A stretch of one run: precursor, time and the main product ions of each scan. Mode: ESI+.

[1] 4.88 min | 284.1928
very strong (above 50% of base peak): 186.0552
strong (20-50%): 159.0699 / 175.0632 / 188.0672
medium (5-20%): 104.0438 / 116.0414 / 145.0547 / 146.0599 / 147.0498 / 158.0589 / 161.0734 / 168.0807 / 170.0532 / 173.0839 / 174.0549 / 176.0683 / 177.0391 / 184.0770 / 199.0963 / 200.0648 / 201.0819 / 202.0868 / 216.1253 / 228.1434 / 276.0373
weak (below 5%): 156.0889 / 187.0661 / 270.2016

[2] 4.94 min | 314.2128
very strong (above 50% of base peak): 314.2119
strong (20-50%): 159.0677 / 172.0756
medium (5-20%): 158.0620 / 160.0744 / 162.0545 / 173.0818 / 175.0644 / 176.0683 / 184.0746 / 186.0895 / 188.0688 / 198.0934 / 212.1072 / 312.2273
weak (below 5%): 144.0507 / 146.0591 / 171.0688 / 174.0593 / 177.0734 / 185.0786 / 196.0757 / 199.1018 / 200.0974 / 202.0857 / 216.0950 / 226.1215 / 296.1965

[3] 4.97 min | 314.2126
very strong (above 50% of base peak): 314.2099
medium (5-20%): 146.0588 / 159.0694 / 160.0755 / 162.0537 / 172.0750 / 173.0789 / 175.0615 / 184.0741 / 186.0913 / 188.0714 / 196.0730 / 198.0878 / 202.0853 / 240.1438 / 296.1918 / 312.2314
weak (below 5%): 144.0471 / 145.0471 / 149.0742 / 158.0621 / 183.0688 / 185.0835 / 189.0800 / 192.0595 / 226.1244 / 245.1014 / 245.8504

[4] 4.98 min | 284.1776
very strong (above 50% of base peak): 186.0528
strong (20-50%): 175.0612
medium (5-20%): 104.0438 / 146.0598 / 147.9866 / 158.0554 / 159.0638 / 187.0566 / 188.0674 / 189.0745 / 196.0730 / 199.0654 / 200.0708 / 201.0776 / 212.0796
weak (below 5%): 93.0570 / 119.0684 / 130.0599 / 144.0662 / 157.0540 / 168.0768 / 172.0763 / 173.0869 / 184.0757 / 202.0851 / 212.9697 / 226.0861 / 227.0839

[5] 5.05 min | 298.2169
very strong (above 50% of base peak): 298.2169
strong (20-50%): 159.0673 / 172.0750
medium (5-20%): 160.0685 / 173.0814 / 184.0759 / 185.0818 / 186.0865 / 198.0939 / 212.1057 / 225.1097 / 296.1999
weak (below 5%): 158.0576 / 175.0603 / 183.9929 / 199.0892 / 210.0864 / 214.1156 / 296.6901

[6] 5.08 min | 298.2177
very strong (above 50% of base peak): 298.2146
strong (20-50%): 159.0674 / 184.0750 / 185.0848
medium (5-20%): 168.0839 / 172.0744 / 210.0908 / 296.1981
weak (below 5%): 92.0453 / 146.0545 / 158.0621 / 160.0816 / 162.0537 / 170.0532 / 173.0765 / 174.1085 / 175.0592 / 183.0661 / 186.0948 / 194.1410 / 196.0730 / 198.0890 / 202.1982 / 211.1102 / 214.1221 / 225.1191 / 254.1546

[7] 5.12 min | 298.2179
very strong (above 50% of base peak): 298.2150
strong (20-50%): 159.0685 / 172.0752 / 184.0759 / 185.0811
medium (5-20%): 173.0868 / 186.0866 / 198.0889
weak (below 5%): 91.0512 / 110.0644 / 120.0370 / 145.0547 / 160.0731 / 168.0794 / 169.0904 / 171.0521 / 174.0916 / 175.0642 / 182.0955 / 187.0981 / 199.0923 / 200.1047 / 202.1166 / 210.1006 / 214.1246 / 271.1978 / 283.2318 / 296.2030

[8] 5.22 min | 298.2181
very strong (above 50% of base peak): 298.2151
strong (20-50%): 159.0674 / 172.0745 / 184.0755 / 185.0826
medium (5-20%): 173.0831 / 186.0851
weak (below 5%): 143.0731 / 147.0574 / 153.0378 / 158.0627 / 160.0748 / 168.0850 / 184.2130 / 187.0976 / 198.0969 / 199.1067 / 202.1254 / 210.1232 / 211.0945 / 214.1243 / 242.1661 / 244.1539 / 254.1542 / 270.1593 / 277.9570

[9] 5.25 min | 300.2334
very strong (above 50% of base peak): 300.2322
strong (20-50%): 159.0685 / 298.2166
medium (5-20%): 172.0751 / 184.0765 / 185.0817
weak (below 5%): 130.0736 / 146.0544 / 158.0589 / 160.0692 / 168.0809 / 169.0904 / 173.0793 / 182.0869 / 186.0894 / 187.0891 / 188.0525 / 196.0016 / 198.0898 / 199.1082 / 212.1022 / 214.1286 / 228.1304

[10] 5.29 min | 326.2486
very strong (above 50% of base peak): 324.2292 / 326.2474
medium (5-20%): 159.0688 / 172.0702 / 173.0751 / 184.0708 / 186.0951 / 190.0332 / 198.0952 / 225.1095
weak (below 5%): 70.0660 / 81.0740 / 132.0779 / 146.0269 / 160.0759 / 161.0815 / 168.0807 / 170.0616 / 180.0456 / 183.0647 / 185.0878 / 191.0362 / 210.0904 / 212.1114 / 213.0255 / 242.1565 / 269.1339 / 280.0549

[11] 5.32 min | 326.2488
very strong (above 50% of base peak): 172.0768 / 326.2465
strong (20-50%): 184.0727 / 324.2293
medium (5-20%): 70.9866 / 87.0931 / 130.0637 / 145.0470 / 146.0546 / 159.0673 / 160.0797 / 170.0614 / 173.0792 / 190.0242 / 198.0894 / 199.0922 / 216.2188 / 227.0356 / 228.1318 / 239.1208
weak (below 5%): 75.0438 / 147.0343 / 168.0806 / 185.0142 / 193.0234 / 195.0745 / 202.1074 / 238.1164

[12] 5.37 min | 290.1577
very strong (above 50% of base peak): 288.1961
strong (20-50%): 175.0611
medium (5-20%): 127.0142 / 147.0729 / 161.0490 / 172.0706 / 176.0679 / 186.0909 / 188.0699 / 193.0323 / 227.1029 / 273.1325 / 287.1930
weak (below 5%): 145.0853 / 159.0696 / 189.0765 / 245.0912 / 263.1088

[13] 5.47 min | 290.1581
very strong (above 50% of base peak): 288.1969
medium (5-20%): 93.0693 / 112.9925 / 120.0510 / 146.0620 / 159.0734 / 175.0640 / 176.0689 / 177.0730 / 188.0655 / 202.0894 / 203.0905 / 213.0420 / 214.1246 / 221.0918 / 222.1166 / 227.2183 / 235.1750 / 246.1203 / 270.1806
weak (below 5%): 186.0910 / 199.1013 / 231.0487

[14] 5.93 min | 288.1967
very strong (above 50% of base peak): 175.0608 / 186.0542 / 188.0729 / 286.1774
strong (20-50%): 161.0410
medium (5-20%): 133.0540 / 146.0587 / 147.0576 / 148.0719 / 158.0461 / 159.0646 / 172.0623 / 174.0655 / 184.0792 / 187.0574 / 199.0924 / 202.0706 / 228.1224 / 270.1807

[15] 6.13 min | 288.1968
very strong (above 50% of base peak): 175.0656 / 186.0586 / 286.1790
strong (20-50%): 128.0436 / 146.0591 / 159.0653 / 172.0773 / 174.0644 / 184.0704 / 187.0553 / 188.0612 / 200.0738 / 240.1272 / 245.0713 / 270.1805
medium (5-20%): 119.0683 / 132.0412 / 147.0575 / 158.0379 / 177.1663 / 198.0810 / 201.0667

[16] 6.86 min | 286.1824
very strong (above 50% of base peak): 159.0695 / 175.0654 / 186.0627 / 286.1836
strong (20-50%): 98.0978 / 147.0653 / 160.0725 / 172.0707 / 183.0688 / 184.0706 / 188.0702 / 198.0953
medium (5-20%): 146.0643 / 214.0967 / 284.3282

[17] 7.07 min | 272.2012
very strong (above 50% of base peak): 184.0725 / 270.1853 / 272.2019
strong (20-50%): 159.0654
medium (5-20%): 147.0653 / 172.0623 / 175.0668 / 185.0891 / 186.0619 / 199.1103

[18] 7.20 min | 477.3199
very strong (above 50% of base peak): 365.1919 / 477.3167
strong (20-50%): 153.0543 / 253.0690
medium (5-20%): 93.0693 / 119.0474 / 120.0789 / 125.0536 / 173.0754 / 175.1444 / 177.1154 / 193.0500 / 235.0576 / 418.4090 / 419.3091 / 475.3917
weak (below 5%): 366.1931

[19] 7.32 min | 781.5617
very strong (above 50% of base peak): 391.2805 / 413.2655
strong (20-50%): 393.2974 / 414.2673
medium (5-20%): 189.0150 / 301.1433 / 392.2828
weak (below 5%): 279.1554 / 302.1426 / 394.2984 / 415.2692

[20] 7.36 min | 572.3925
very strong (above 50% of base peak): 266.1424
strong (20-50%): 202.1220 / 248.1318 / 267.1439 / 317.1669 / 401.2388 / 460.2645 / 461.2652 / 512.3705 / 569.4630
medium (5-20%): 109.1102 / 175.1022 / 182.1814 / 183.0773 / 189.0502 / 197.1274 / 220.1395 / 230.1291 / 242.7220 / 268.1308 / 286.1733 / 288.1119 / 289.1190 / 400.2437 / 413.3179 / 513.3657

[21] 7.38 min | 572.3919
very strong (above 50% of base peak): 572.3932
strong (20-50%): 248.1210 / 460.2695 / 512.3655
medium (5-20%): 124.1075 / 165.0503 / 202.1197 / 203.1201 / 220.1301 / 221.1242 / 230.1101 / 266.1402 / 267.1527 / 277.0338 / 288.1164 / 304.0422 / 317.1642 / 361.1766 / 400.2478 / 416.1783 / 461.2693 / 513.3655
weak (below 5%): 160.1123 / 174.0918 / 205.1274 / 209.0072 / 268.1472 / 303.0366

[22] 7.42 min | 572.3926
very strong (above 50% of base peak): 572.3891
strong (20-50%): 267.1420 / 304.0386 / 416.1702
medium (5-20%): 95.0849 / 175.1110 / 176.1415 / 179.1404 / 193.1124 / 202.1181 / 211.0951 / 221.1395 / 222.1074 / 230.1199 / 235.1656 / 239.1410 / 248.1303 / 250.1267 / 270.1181 / 286.1727 / 331.2373 / 400.2383 / 401.2487 / 404.4086 / 460.2729 / 512.3717 / 513.3599 / 545.3939

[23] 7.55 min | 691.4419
very strong (above 50% of base peak): 251.0903 / 269.1028 / 691.4349
strong (20-50%): 187.0748 / 205.0867 / 233.0813 / 325.1674 / 631.4047 / 688.4756
medium (5-20%): 133.0981 / 159.0814 / 160.0960 / 177.0900 / 223.0936 / 252.0905 / 253.1068 / 261.1011 / 279.0849 / 304.1469 / 305.1704 / 404.2180 / 517.3447 / 519.2811 / 520.2889 / 575.3568 / 632.5011 / 633.4239 / 689.4846

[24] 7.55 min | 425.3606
very strong (above 50% of base peak): 423.3224
medium (5-20%): 203.1419 / 407.2824 / 408.2905
weak (below 5%): 109.0969 / 175.1444 / 181.1591 / 201.1662 / 343.2933 / 351.2359 / 374.2048 / 377.2565 / 391.2422 / 409.2935

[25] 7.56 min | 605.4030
very strong (above 50% of base peak): 605.4056
strong (20-50%): 225.0764
medium (5-20%): 113.1416 / 161.0571 / 198.0863 / 207.0633 / 226.0764 / 233.1267 / 363.1413 / 388.3304 / 391.2686 / 433.2527 / 437.1948 / 439.2229 / 493.2666 / 494.2768 / 495.3881 / 526.3156 / 545.3775 / 546.3858 / 602.4317 / 603.5665
weak (below 5%): 189.0590 / 349.3071 / 382.1502 / 488.4890 / 536.3948 / 590.5771

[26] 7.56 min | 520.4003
very strong (above 50% of base peak): 250.1472
strong (20-50%): 181.1248 / 233.1330 / 278.1352 / 296.1516
medium (5-20%): 134.0631 / 137.1359 / 148.1106 / 149.0897 / 168.1881 / 191.1132 / 208.1416 / 209.1268 / 217.1291 / 225.0807 / 251.1455 / 297.1544 / 362.2673 / 408.2625 / 425.4794 / 459.4073 / 482.3521 / 514.6677

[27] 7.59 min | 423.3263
very strong (above 50% of base peak): 423.3221
medium (5-20%): 90.9357 / 203.1420 / 290.0196 / 379.2899 / 381.2662 / 407.2930 / 408.2917
weak (below 5%): 161.1381 / 173.0923 / 353.2376 / 391.2431 / 421.3033

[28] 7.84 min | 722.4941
very strong (above 50% of base peak): 495.2553 / 551.3168
strong (20-50%): 439.1995 / 440.2082 / 496.2539 / 607.3843 / 608.3928
medium (5-20%): 136.1140 / 213.1166 / 283.0899 / 308.1033 / 383.1319 / 497.2640 / 552.3380 / 663.4445 / 664.4546

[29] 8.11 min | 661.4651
very strong (above 50% of base peak): 661.4579
medium (5-20%): 207.0669 / 225.0780 / 363.1536 / 377.1896 / 378.2106 / 410.9330 / 437.2209 / 438.2084 / 439.1972 / 460.2822 / 489.3163 / 549.3378 / 551.3442 / 601.4368 / 602.4493 / 607.3975 / 659.5537
weak (below 5%): 208.0682 / 236.1634 / 243.0951 / 304.1581 / 332.1889 / 345.1501 / 355.2530 / 383.1478 / 401.2227 / 495.2377

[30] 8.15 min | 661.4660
very strong (above 50% of base peak): 661.4623
strong (20-50%): 225.0795
medium (5-20%): 151.0653 / 161.0555 / 197.0775 / 207.0636 / 226.0765 / 243.0862 / 377.1929 / 434.2507 / 437.2173 / 489.3183 / 490.3235 / 547.3698 / 549.3438 / 550.3616 / 601.4439 / 602.4493 / 659.5118
weak (below 5%): 81.8853 / 169.0905 / 179.0671 / 265.0713 / 305.1643 / 308.1061 / 435.2646 / 495.2525 / 658.4942

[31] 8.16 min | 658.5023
very strong (above 50% of base peak): 225.0774
strong (20-50%): 377.1925 / 489.3162 / 549.3323 / 601.4410 / 658.5071
medium (5-20%): 151.0810 / 179.0834 / 181.0906 / 189.0584 / 198.0774 / 207.0676 / 214.1061 / 226.0765 / 243.0902 / 244.0889 / 260.1751 / 337.1990 / 384.8466 / 432.2400 / 433.2589 / 435.2646 / 457.5514 / 488.3062 / 500.3805 / 544.3519 / 546.3749 / 656.4861

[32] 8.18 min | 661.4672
very strong (above 50% of base peak): 225.0763 / 661.4641
strong (20-50%): 179.0650 / 601.4437
medium (5-20%): 132.9876 / 145.0698 / 161.0587 / 189.0575 / 198.0770 / 207.0625 / 226.0711 / 244.0906 / 337.1908 / 355.1992 / 377.1859 / 378.1974 / 489.3127 / 546.3751 / 549.3373 / 551.3125 / 552.3478 / 603.4499 / 658.5037 / 659.5026
weak (below 5%): 135.0759 / 163.0765 / 243.0865 / 322.1351

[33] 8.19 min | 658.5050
very strong (above 50% of base peak): 225.0748
strong (20-50%): 189.0529 / 207.0668 / 243.0926 / 419.2042 / 546.3602 / 549.3396 / 601.4333
medium (5-20%): 151.0807 / 162.0615 / 197.0743 / 208.0678 / 226.0664 / 227.0930 / 244.0988 / 261.1725 / 305.1588 / 355.1923 / 377.1817 / 387.7773 / 407.2580 / 434.2453 / 435.2787 / 437.2259 / 544.3656 / 561.7081 / 602.4542 / 655.6133

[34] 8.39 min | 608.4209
very strong (above 50% of base peak): 339.2648 / 606.4958

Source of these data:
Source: Pseudomonas aeruginosa
Instrument: microTOF LC
Strain: PA14
Extract: ethyl acetate/methanol
Genotype: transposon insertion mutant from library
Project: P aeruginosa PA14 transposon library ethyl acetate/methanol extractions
